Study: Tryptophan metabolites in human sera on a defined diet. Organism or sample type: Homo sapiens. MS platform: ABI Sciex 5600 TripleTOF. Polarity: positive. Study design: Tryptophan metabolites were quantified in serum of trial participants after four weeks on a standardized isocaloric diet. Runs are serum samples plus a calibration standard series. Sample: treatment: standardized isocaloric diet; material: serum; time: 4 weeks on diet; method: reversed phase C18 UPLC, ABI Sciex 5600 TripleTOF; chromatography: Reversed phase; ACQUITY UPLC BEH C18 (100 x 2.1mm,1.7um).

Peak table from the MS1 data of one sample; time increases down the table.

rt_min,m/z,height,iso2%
13.57,429.343,1.7e3,-
13.57,451.325,1.2e3,-
13.61,411.323,1.8e4,29
13.61,307.301,5.1e3,-
13.61,453.304,3.3e3,-
13.65,336.292,1.0e4,-
13.65,339.256,3.0e3,-
13.65,200.223,2.8e3,-
13.69,228.222,2.1e3,-
13.69,472.375,1.8e3,-
13.69,480.890,1.8e3,-
13.69,483.868,1.8e3,-
13.69,214.204,1.4e3,-
13.72,482.386,4.5e4,-
13.72,318.279,2.3e4,-
13.72,461.351,3.2e3,-
13.72,439.335,2.6e3,-
13.72,453.340,2.3e3,-
13.72,458.873,1.6e3,-
13.72,450.357,1.4e3,-
13.76,257.257,3.1e3,-
13.76,257.206,1.7e3,-
13.76,246.259,1.1e3,-
13.80,478.353,5.7e4,2
13.84,279.681,1.6e3,-
13.84,288.669,1.1e3,-
13.88,336.293,1.3e4,-
13.88,489.403,2.0e3,-
13.88,417.318,1.8e3,-
13.88,395.302,1.7e3,-
13.92,295.299,2.4e3,-
13.92,278.281,1.8e3,-
13.92,381.271,1.4e3,-
13.92,373.285,1.4e3,-
13.92,474.371,1.2e3,-
13.95,497.406,1.0e5,-
13.95,277.249,6.3e3,-
13.99,296.294,4.7e4,-
13.99,318.279,4.4e4,-
13.99,425.342,4.8e3,-
13.99,490.378,4.6e3,-
13.99,279.266,4.5e3,-
13.99,487.896,2.3e3,-
13.99,385.346,2.1e3,-
13.99,341.356,1.4e3,-
13.99,445.367,1.3e3,-
13.99,342.341,1.2e3,-
14.03,235.196,2.9e3,-
14.03,241.208,2.7e3,-
14.03,487.898,1.8e3,-
14.03,414.322,1.6e3,-
14.07,451.288,1.5e4,-
14.07,429.304,1.1e4,-
14.07,468.360,4.1e3,-
14.07,457.365,2.1e3,-
14.07,465.881,1.8e3,-
14.07,257.205,1.5e3,-
14.07,435.351,1.4e3,-
14.11,454.351,2.4e4,-
14.11,353.274,5.4e3,-
14.11,446.845,1.7e3,-
14.11,443.864,1.3e3,-
14.15,496.402,1.8e5,-
14.15,497.405,1.3e5,-
14.15,499.411,1.3e4,-
14.15,494.831,8.0e3,-
14.18,267.680,1.8e3,-
14.18,276.667,1.2e3,-
14.22,365.181,2.9e3,-
14.22,424.326,2.1e3,-
14.22,334.291,1.8e3,-
14.22,282.312,1.4e3,-
14.22,356.277,1.1e3,-
14.26,281.282,4.0e3,-
14.26,401.337,2.9e3,-
14.26,357.305,1.8e3,-
14.26,313.273,1.6e3,-
14.26,391.405,1.5e3,-
14.30,320.295,2.5e4,-
14.30,465.305,2.2e4,-
14.30,298.310,1.4e4,-
14.30,280.297,1.2e4,-
14.30,443.320,1.0e4,-
14.30,413.319,6.8e3,-
14.30,281.298,4.3e3,-
14.30,445.370,1.9e3,-
14.30,421.286,1.6e3,-
14.30,198.207,1.3e3,-
14.34,335.167,3.2e4,-
14.34,313.182,6.1e3,-
14.34,205.109,4.8e3,-
14.34,149.038,2.5e3,-
14.34,497.888,2.2e3,-
14.34,303.269,1.5e3,-
14.34,477.379,1.2e3,-
14.34,437.382,1.1e3,-
14.34,444.388,1.1e3,-
14.38,481.375,7.9e3,-
14.38,486.390,1.8e3,-
14.38,219.199,1.6e3,-
